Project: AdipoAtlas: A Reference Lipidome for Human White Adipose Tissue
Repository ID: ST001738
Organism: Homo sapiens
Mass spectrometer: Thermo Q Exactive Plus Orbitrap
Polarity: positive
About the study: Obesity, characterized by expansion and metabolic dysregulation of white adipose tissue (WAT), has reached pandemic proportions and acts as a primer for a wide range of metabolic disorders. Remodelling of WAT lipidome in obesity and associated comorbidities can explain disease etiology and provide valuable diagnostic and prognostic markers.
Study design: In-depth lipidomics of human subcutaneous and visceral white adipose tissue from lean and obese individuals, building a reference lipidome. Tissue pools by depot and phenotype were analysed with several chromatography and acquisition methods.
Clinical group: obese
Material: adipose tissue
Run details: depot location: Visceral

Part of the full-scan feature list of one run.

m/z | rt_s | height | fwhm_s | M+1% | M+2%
326.957 | 363 | 5.5e5 | 5 | - | -
363.955 | 363 | 5.3e5 | 3 | - | -
612.985 | 363 | 5.3e5 | 2 | - | -
369.950 | 363 | 3.7e5 | 3 | - | -
448.979 | 364 | 1.3e6 | 3 | - | -
490.963 | 364 | 1.1e6 | 5 | - | -
367.952 | 364 | 8.0e5 | 3 | - | -
493.013 | 364 | 5.8e5 | 3 | - | -
328.927 | 364 | 4.3e5 | 3 | - | -
556.996 | 364 | 3.8e5 | 4 | - | -
544.484 | 364 | 2.2e6 | 11 | - | -
258.054 | 364 | 1.6e6 | 14 | - | -
514.984 | 364 | 1.5e6 | 7 | - | -
982.971 | 364 | 1.3e6 | 12 | 39 | -
755.000 | 364 | 1.3e6 | 4 | - | -
572.966 | 364 | 6.5e5 | 6 | - | -
201.991 | 364 | 4.2e5 | 6 | - | -
445.958 | 364 | 3.3e5 | 3 | - | -
736.962 | 365 | 1.5e6 | 11 | - | -
831.494 | 365 | 2.2e6 | 5 | - | -
718.979 | 365 | 1.7e6 | 10 | - | -
599.985 | 365 | 1.1e6 | 6 | - | -
713.007 | 365 | 1.1e6 | 10 | - | -
1041.019 | 365 | 1.0e6 | 9 | - | -
764.025 | 365 | 9.4e5 | 9 | - | -
419.992 | 365 | 8.0e5 | 4 | - | -
447.020 | 365 | 7.2e5 | 12 | - | -
185.115 | 365 | 6.7e5 | 17 | - | -
758.008 | 365 | 6.6e5 | 4 | - | -
672.997 | 366 | 2.0e6 | 8 | - | -
818.965 | 366 | 1.9e6 | 12 | - | -
795.010 | 366 | 1.6e6 | 8 | - | -
872.496 | 366 | 1.6e6 | 9 | - | -
554.973 | 366 | 1.5e6 | 11 | 35 | -
597.035 | 366 | 1.4e6 | 6 | - | -
350.986 | 366 | 1.2e6 | 8 | - | -
600.018 | 366 | 1.1e6 | 8 | - | -
836.011 | 366 | 1.1e6 | 5 | - | -
993.010 | 366 | 1.1e6 | 9 | - | -
995.501 | 366 | 9.9e5 | 5 | 66 | -
269.043 | 366 | 9.5e5 | 10 | - | -
1036.502 | 366 | 9.0e5 | 8 | - | -
319.078 | 366 | 6.3e5 | 6 | - | -
597.512 | 366 | 1.6e6 | 7 | - | -
759.980 | 366 | 1.5e6 | 9 | - | -
585.986 | 366 | 1.2e6 | 11 | - | -
850.962 | 366 | 8.4e5 | 5 | - | -
980.025 | 366 | 7.1e5 | 5 | - | -
205.006 | 366 | 4.4e5 | 5 | - | -
268.987 | 367 | 2.3e6 | 10 | - | -
400.078 | 367 | 1.5e6 | 13 | - | -
596.476 | 367 | 1.2e6 | 10 | 78 | -
283.014 | 367 | 1.0e6 | 13 | - | -
556.009 | 367 | 9.8e5 | 6 | - | -
1144.366 | 367 | 8.6e5 | 5 | - | -
427.991 | 367 | 8.4e5 | 6 | - | -
228.022 | 367 | 5.9e5 | 11 | - | -
365.017 | 367 | 5.8e5 | 8 | - | -
432.711 | 367 | 4.2e5 | 5 | - | -
1171.534 | 367 | 2.1e6 | 9 | 149 | -
953.997 | 367 | 2.0e6 | 11 | 60 | -
994.998 | 367 | 1.8e6 | 8 | - | -
340.057 | 367 | 1.7e6 | 13 | - | -
913.497 | 367 | 1.4e6 | 7 | - | -
1077.504 | 367 | 1.3e6 | 7 | - | -
1171.366 | 367 | 1.2e6 | 6 | - | -
708.990 | 367 | 1.2e6 | 8 | - | -
269.016 | 367 | 1.2e6 | 9 | - | -
1000.018 | 367 | 1.1e6 | 5 | - | -
1034.360 | 367 | 1.0e6 | 9 | 115 | -
189.002 | 367 | 8.9e5 | 11 | - | -
719.480 | 367 | 8.7e5 | 10 | - | -
959.017 | 367 | 7.6e5 | 9 | - | -
717.006 | 367 | 7.4e5 | 8 | - | -
964.988 | 367 | 7.3e5 | 5 | - | -
1010.034 | 367 | 7.1e5 | 3 | - | -
1173.039 | 367 | 6.6e5 | 6 | - | -
612.985 | 367 | 6.4e5 | 4 | - | -
169.751 | 367 | 5.0e5 | 6 | - | -
1001.009 | 367 | 4.9e5 | 8 | - | -
760.689 | 367 | 4.7e5 | 4 | - | -
351.011 | 368 | 1.9e6 | 10 | - | -
187.001 | 368 | 1.6e6 | 13 | - | -
790.492 | 368 | 1.6e6 | 11 | 63 | -
351.016 | 368 | 1.4e6 | 9 | - | -
1159.005 | 368 | 1.4e6 | 5 | - | -
1062.028 | 368 | 1.3e6 | 6 | - | -
268.854 | 368 | 1.2e6 | 12 | - | -
979.692 | 368 | 1.2e6 | 5 | - | -
1143.698 | 368 | 1.1e6 | 6 | 152 | -
919.005 | 368 | 9.0e5 | 8 | - | -
529.024 | 368 | 7.2e5 | 7 | - | -
253.975 | 368 | 6.1e5 | 11 | - | -
829.004 | 369 | 1.9e6 | 10 | - | -
1061.695 | 369 | 1.3e6 | 5 | - | -
1116.364 | 369 | 1.3e6 | 8 | - | -
754.008 | 369 | 1.1e6 | 8 | - | -
837.002 | 369 | 1.1e6 | 10 | - | -
800.982 | 369 | 1.1e6 | 10 | - | -
1089.363 | 369 | 1.0e6 | 7 | - | -
841.983 | 369 | 9.9e5 | 6 | - | -
672.005 | 369 | 6.2e5 | 9 | - | -
172.980 | 369 | 1.6e6 | 15 | - | -
1077.002 | 369 | 1.5e6 | 10 | - | -
885.526 | 369 | 1.0e6 | 7 | - | -
877.013 | 369 | 8.6e5 | 11 | - | -
1082.018 | 369 | 7.5e5 | 10 | - | -
203.557 | 369 | 5.0e5 | 4 | - | -
1036.000 | 370 | 2.1e6 | 10 | - | -
749.491 | 370 | 1.9e6 | 11 | - | -
1118.004 | 370 | 1.5e6 | 5 | - | -
918.015 | 370 | 1.4e6 | 4 | - | -
231.084 | 370 | 1.3e6 | 5 | - | -
1116.698 | 370 | 1.1e6 | 7 | - | -
1091.034 | 370 | 1.1e6 | 8 | - | -
760.482 | 370 | 1.1e6 | 7 | - | -
277.098 | 370 | 1.0e6 | 11 | - | -
1064.975 | 370 | 9.7e5 | 12 | - | -
1007.360 | 370 | 8.9e5 | 7 | - | -
417.072 | 370 | 7.6e5 | 7 | - | -
499.984 | 370 | 6.7e5 | 5 | - | -
667.488 | 370 | 2.3e6 | 5 | - | -
898.591 | 370 | 2.2e6 | 6 | 48 | -
747.001 | 370 | 2.2e6 | 10 | - | -
900.968 | 370 | 2.0e6 | 11 | - | -
911.007 | 370 | 1.2e6 | 7 | - | -
852.551 | 370 | 1.2e6 | 5 | - | -
952.356 | 370 | 8.2e5 | 3 | - | -
681.988 | 370 | 8.1e5 | 11 | - | -
787.794 | 370 | 8.1e5 | 5 | 71 | -
1060.581 | 370 | 7.8e5 | 6 | - | -
187.079 | 370 | 7.6e5 | 13 | - | -
840.588 | 370 | 7.6e5 | 8 | - | -
666.002 | 370 | 5.9e5 | 4 | - | -
556.996 | 370 | 5.5e5 | 7 | - | -
433.299 | 370 | 4.3e5 | 8 | - | -
608.966 | 371 | 7.6e5 | 12 | - | -
581.078 | 371 | 5.7e5 | 4 | - | -
828.796 | 371 | 5.4e5 | 4 | - | -
220.167 | 371 | 1.7e6 | 6 | - | -
269.012 | 371 | 1.5e6 | 11 | - | -
268.982 | 371 | 1.4e6 | 9 | - | -
637.477 | 371 | 1.2e6 | 11 | - | -
626.987 | 371 | 1.2e6 | 10 | - | -
335.069 | 371 | 8.8e5 | 5 | - | -
544.984 | 371 | 8.6e5 | 4 | - | -
187.004 | 371 | 8.5e5 | 8 | - | -
676.005 | 371 | 7.1e5 | 12 | - | -
959.517 | 371 | 5.8e5 | 3 | - | -
632.977 | 371 | 5.7e5 | 7 | - | -
721.002 | 371 | 4.3e5 | 8 | - | -
978.578 | 372 | 1.3e6 | 5 | - | -
187.002 | 372 | 1.0e6 | 13 | - | -
269.028 | 372 | 9.0e5 | 11 | - | -
238.067 | 372 | 8.1e5 | 12 | - | -
870.803 | 372 | 6.2e5 | 3 | - | -
818.594 | 372 | 5.2e5 | 7 | - | -
657.019 | 372 | 3.5e5 | 4 | - | -
831.995 | 372 | 1.0e6 | 11 | - | -
654.959 | 372 | 8.9e5 | 13 | - | -
1118.505 | 372 | 7.1e5 | 10 | - | -
501.995 | 372 | 5.5e5 | 8 | - | -
819.968 | 372 | 5.5e5 | 5 | - | -
201.011 | 372 | 4.1e5 | 6 | - | -
894.559 | 373 | 1.5e6 | 5 | 47 | -
768.959 | 373 | 1.1e6 | 6 | - | -
809.960 | 373 | 1.0e6 | 7 | - | -
855.570 | 373 | 8.4e5 | 6 | - | -
572.966 | 373 | 7.7e5 | 6 | - | -
983.975 | 373 | 7.2e5 | 5 | - | -
301.141 | 373 | 6.6e5 | 16 | - | -
493.013 | 373 | 6.4e5 | 6 | - | -
187.007 | 373 | 4.7e5 | 4 | - | -
448.979 | 373 | 1.3e6 | 10 | - | -
468.972 | 373 | 9.6e5 | 7 | - | -
353.976 | 373 | 8.1e5 | 3 | - | -
517.982 | 373 | 7.8e5 | 8 | - | -
479.246 | 373 | 5.9e5 | 5 | - | -
856.789 | 373 | 5.8e5 | 4 | - | -
638.999 | 373 | 5.1e5 | 6 | - | -
686.956 | 373 | 4.5e5 | 5 | - | -
591.997 | 373 | 4.3e5 | 4 | - | -
502.981 | 374 | 1.0e6 | 12 | - | -
936.570 | 374 | 9.3e5 | 5 | 57 | -
775.288 | 374 | 7.1e5 | 4 | - | -
610.781 | 374 | 6.6e5 | 5 | - | -
187.079 | 374 | 5.8e5 | 6 | - | -
694.987 | 374 | 4.6e5 | 7 | - | -
250.051 | 374 | 4.5e5 | 6 | - | -
897.791 | 374 | 4.3e5 | 5 | - | -
528.959 | 374 | 3.5e5 | 4 | - | -
193.131 | 374 | 2.5e5 | 4 | - | -
186.991 | 374 | 2.4e6 | 6 | - | -
834.602 | 374 | 1.3e6 | 5 | - | -
550.975 | 374 | 8.0e5 | 6 | - | -
367.952 | 374 | 7.2e5 | 10 | - | -
733.785 | 374 | 6.8e5 | 3 | - | -
319.078 | 374 | 6.7e5 | 9 | - | -
692.783 | 374 | 6.6e5 | 3 | - | -
780.590 | 374 | 6.1e5 | 7 | - | -
816.290 | 374 | 4.2e5 | 5 | - | -
938.586 | 375 | 1.7e6 | 6 | 69 | -
854.567 | 375 | 1.3e6 | 8 | - | -
282.950 | 375 | 9.1e5 | 14 | - | -
392.990 | 375 | 7.6e5 | 11 | - | -
1020.588 | 375 | 7.1e5 | 6 | 56 | -
857.291 | 375 | 5.9e5 | 4 | - | -
572.956 | 375 | 5.7e5 | 5 | - | -
612.985 | 375 | 5.5e5 | 4 | - | -
411.010 | 375 | 5.4e5 | 9 | - | -
427.991 | 375 | 3.7e5 | 9 | - | -
926.765 | 375 | 3.6e5 | 3 | 132 | -
774.786 | 375 | 1.4e6 | 3 | - | -
244.954 | 375 | 1.4e6 | 9 | - | -
1116.569 | 375 | 1.2e6 | 6 | 55 | -
802.571 | 375 | 1.0e6 | 5 | 57 | -
530.982 | 375 | 9.7e5 | 16 | - | -
941.604 | 375 | 6.4e5 | 10 | - | -
246.951 | 375 | 5.5e5 | 6 | - | -
884.574 | 375 | 5.3e5 | 6 | - | -
299.009 | 375 | 5.1e5 | 7 | - | -
611.282 | 375 | 4.3e5 | 4 | - | -
842.566 | 375 | 4.1e5 | 5 | - | -
162.941 | 375 | 3.8e5 | 5 | - | -
509.995 | 375 | 3.4e5 | 7 | - | -
823.071 | 375 | 2.5e5 | 8 | - | -
474.993 | 375 | 2.4e5 | 6 | - | -
575.017 | 375 | 2.4e5 | 5 | - | -
919.006 | 375 | 2.1e5 | 6 | - | -
1034.565 | 376 | 1.8e6 | 5 | 59 | 23
271.973 | 376 | 1.2e6 | 7 | - | -
526.964 | 376 | 9.7e5 | 18 | - | -
345.988 | 376 | 7.6e5 | 8 | - | -
815.788 | 376 | 6.7e5 | 6 | - | -
755.798 | 376 | 4.7e5 | 4 | - | -
844.763 | 376 | 4.2e5 | 3 | - | -
326.957 | 376 | 4.1e5 | 8 | - | -
215.088 | 376 | 3.8e5 | 8 | - | -
285.976 | 376 | 2.8e5 | 7 | - | -
857.586 | 376 | 1.7e6 | 8 | - | -
247.004 | 376 | 1.1e6 | 11 | - | -
364.953 | 376 | 6.6e5 | 13 | - | -
164.921 | 376 | 6.5e5 | 10 | - | -
363.955 | 376 | 5.4e5 | 6 | - | -
1158.579 | 376 | 5.2e5 | 5 | - | -
769.583 | 376 | 5.0e5 | 3 | - | -
281.952 | 376 | 4.7e5 | 10 | - | -
189.970 | 376 | 4.1e5 | 3 | - | -
633.797 | 376 | 3.7e5 | 2 | - | -
837.800 | 376 | 2.7e5 | 4 | - | -
304.965 | 376 | 2.5e5 | 6 | - | -
973.567 | 376 | 2.2e5 | 4 | - | -
369.950 | 376 | 2.2e5 | 8 | - | -
796.799 | 377 | 6.1e5 | 6 | 82 | -
446.956 | 377 | 5.0e5 | 7 | - | -
1015.576 | 377 | 4.6e5 | 4 | 82 | -
1080.599 | 377 | 3.7e5 | 5 | - | -
878.802 | 377 | 3.5e5 | 5 | - | -
932.565 | 377 | 3.5e5 | 5 | - | -
841.591 | 377 | 2.3e5 | 7 | - | -
630.778 | 377 | 1.8e5 | 4 | - | -
157.975 | 377 | 1.5e6 | 4 | - | -
1038.091 | 377 | 3.8e5 | 3 | - | -
824.079 | 377 | 2.7e5 | 8 | - | -
843.574 | 377 | 2.5e5 | 3 | 102 | -
1076.576 | 378 | 8.0e5 | 5 | 57 | -
632.793 | 378 | 6.8e5 | 6 | 79 | -
809.561 | 378 | 5.6e5 | 6 | 154 | -
974.574 | 378 | 5.5e5 | 4 | 75 | -
501.259 | 378 | 4.5e5 | 5 | - | -
872.070 | 378 | 3.7e5 | 4 | 69 | -
786.541 | 378 | 2.3e6 | 6 | 55 | -
858.599 | 378 | 2.2e6 | 9 | 51 | -
994.573 | 378 | 1.8e6 | 5 | 73 | -
222.005 | 378 | 1.7e6 | 7 | - | -
833.084 | 378 | 1.6e6 | 5 | 18 | -
1078.592 | 378 | 1.6e6 | 5 | 59 | -
181.028 | 378 | 1.4e6 | 7 | - | -
1160.595 | 378 | 1.2e6 | 4 | 53 | 14
838.632 | 378 | 1.0e6 | 9 | 71 | -
992.557 | 378 | 9.4e5 | 6 | 69 | -
868.543 | 378 | 8.8e5 | 5 | 67 | -
844.582 | 378 | 6.5e5 | 5 | 69 | -
892.572 | 378 | 6.2e5 | 3 | 79 | -
933.573 | 378 | 5.1e5 | 5 | 90 | -
996.083 | 378 | 4.9e5 | 4 | - | -
1074.560 | 378 | 4.8e5 | 4 | 80 | -
245.079 | 378 | 4.7e5 | 15 | - | -
822.569 | 378 | 4.5e5 | 5 | 76 | -
509.312 | 378 | 4.4e5 | 7 | - | -
741.479 | 378 | 4.2e5 | 8 | - | -
954.073 | 378 | 4.2e5 | 3 | - | -
914.079 | 378 | 3.5e5 | 5 | 90 | -
995.075 | 378 | 3.5e5 | 3 | - | -
1036.075 | 378 | 3.5e5 | 4 | - | -
891.564 | 378 | 3.2e5 | 4 | 108 | -
205.084 | 378 | 1.8e5 | 7 | - | -
836.617 | 379 | 2.1e6 | 11 | 51 | -
832.076 | 379 | 1.6e6 | 4 | - | -
813.610 | 379 | 8.1e5 | 4 | - | -
954.576 | 379 | 8.1e5 | 9 | 65 | -
825.086 | 379 | 4.3e5 | 6 | - | -
848.556 | 379 | 4.0e5 | 11 | 77 | -
913.071 | 379 | 3.7e5 | 4 | - | -
246.924 | 379 | 3.1e5 | 11 | - | -
942.616 | 379 | 3.0e5 | 5 | - | -
200.947 | 379 | 2.5e5 | 6 | - | -
170.129 | 379 | 2.5e5 | 15 | - | -
872.650 | 379 | 2.0e5 | 7 | - | -
894.583 | 379 | 2.0e5 | 4 | - | -
831.068 | 379 | 1.4e6 | 4 | - | -
424.777 | 379 | 5.8e5 | 4 | 56 | -
874.085 | 379 | 5.0e5 | 3 | - | -
809.056 | 379 | 4.6e5 | 4 | - | -
618.778 | 379 | 2.5e5 | 5 | - | -
386.202 | 379 | 2.2e5 | 5 | - | -
391.158 | 379 | 1.8e5 | 5 | - | -
157.975 | 380 | 2.3e6 | 3 | - | -
830.060 | 380 | 5.4e5 | 4 | - | -
826.535 | 380 | 2.7e5 | 5 | - | -
199.949 | 380 | 2.4e5 | 8 | - | -
215.125 | 380 | 2.1e5 | 6 | - | -
782.784 | 380 | 1.8e5 | 3 | - | -
159.970 | 380 | 1.2e6 | 4 | - | -
941.571 | 380 | 4.7e5 | 5 | 63 | -
956.592 | 380 | 3.5e5 | 7 | - | -
901.071 | 380 | 3.1e5 | 5 | - | -
174.014 | 380 | 1.9e5 | 6 | - | -
900.570 | 381 | 6.6e5 | 6 | 39 | -
859.568 | 381 | 4.0e5 | 4 | 103 | -
824.583 | 381 | 3.9e5 | 10 | 63 | -
842.603 | 381 | 3.3e5 | 10 | - | -
479.246 | 381 | 2.5e5 | 5 | - | -
347.269 | 381 | 2.2e5 | 6 | - | -
900.063 | 381 | 2.1e5 | 3 | - | -
940.563 | 381 | 2.0e5 | 3 | 76 | -
816.552 | 381 | 1.1e6 | 5 | 93 | -
1132.564 | 381 | 3.7e5 | 5 | 54 | -
619.279 | 381 | 2.2e5 | 4 | - | -
898.554 | 381 | 2.1e5 | 5 | 81 | -
509.814 | 381 | 2.0e5 | 5 | - | -
791.074 | 381 | 1.8e5 | 4 | - | -
817.558 | 382 | 1.8e6 | 5 | 81 | -
198.989 | 382 | 1.1e6 | 14 | - | -
874.591 | 382 | 9.1e5 | 7 | 56 | 25
796.555 | 382 | 4.2e5 | 6 | 122 | -
844.619 | 382 | 3.5e5 | 9 | - | -
927.556 | 382 | 3.0e5 | 5 | 114 | -
239.978 | 382 | 2.8e5 | 12 | - | -
900.604 | 382 | 2.6e5 | 8 | - | -
846.634 | 382 | 2.3e5 | 11 | - | -
786.509 | 382 | 2.2e5 | 4 | - | -
249.002 | 382 | 1.9e5 | 4 | - | -
185.959 | 382 | 1.8e5 | 7 | - | -
181.028 | 383 | 1.9e6 | 4 | - | -
872.574 | 383 | 1.5e6 | 7 | 56 | -
797.561 | 383 | 1.0e6 | 4 | 103 | -
1050.561 | 383 | 9.4e5 | 5 | 45 | -
811.574 | 383 | 9.3e5 | 7 | 81 | -
884.538 | 383 | 7.2e5 | 5 | 56 | -
822.637 | 383 | 5.9e5 | 9 | 59 | -
845.552 | 383 | 5.6e5 | 3 | 76 | -
820.622 | 383 | 5.1e5 | 11 | 81 | -
804.045 | 383 | 4.8e5 | 4 | - | -
887.056 | 383 | 4.1e5 | 3 | - | -
889.563 | 383 | 3.4e5 | 4 | - | -
860.574 | 383 | 3.1e5 | 5 | 64 | -
1190.356 | 383 | 2.4e5 | 5 | - | -
798.592 | 383 | 2.3e5 | 5 | - | -
201.135 | 383 | 2.1e5 | 4 | - | -
920.564 | 383 | 2.0e5 | 5 | - | -
872.539 | 383 | 1.9e5 | 4 | - | -
962.541 | 383 | 1.8e5 | 4 | - | -
843.606 | 383 | 1.7e5 | 7 | - | -
879.563 | 383 | 1.7e5 | 3 | - | -
818.605 | 383 | 1.4e6 | 8 | 52 | -
793.561 | 383 | 6.8e5 | 5 | 113 | -
812.582 | 383 | 3.6e5 | 3 | 114 | -
195.640 | 383 | 3.1e5 | 6 | - | -
787.983 | 383 | 2.4e5 | 6 | - | -
621.479 | 383 | 2.2e5 | 5 | - | -
969.060 | 383 | 2.2e5 | 4 | - | -
966.541 | 383 | 1.8e5 | 3 | - | -
410.762 | 384 | 1.2e6 | 6 | 55 | -
880.537 | 384 | 4.4e5 | 5 | 51 | -
785.506 | 384 | 4.3e5 | 11 | - | -
214.095 | 384 | 3.9e5 | 12 | - | -
1188.342 | 384 | 2.7e5 | 4 | 104 | -
814.093 | 384 | 2.5e5 | 4 | - | -
889.529 | 384 | 2.1e5 | 6 | - | -
797.625 | 384 | 1.3e6 | 11 | - | -
820.075 | 384 | 9.9e5 | 6 | - | -
774.628 | 384 | 3.4e5 | 8 | - | -
847.059 | 384 | 2.2e5 | 4 | - | -
1190.859 | 384 | 2.2e5 | 6 | 92 | -
204.968 | 384 | 1.7e5 | 4 | - | -
1175.836 | 385 | 2.3e5 | 2 | - | -
820.525 | 385 | 2.2e6 | 6 | 46 | -
158.013 | 385 | 1.0e6 | 7 | - | -
778.572 | 385 | 8.9e5 | 6 | - | -
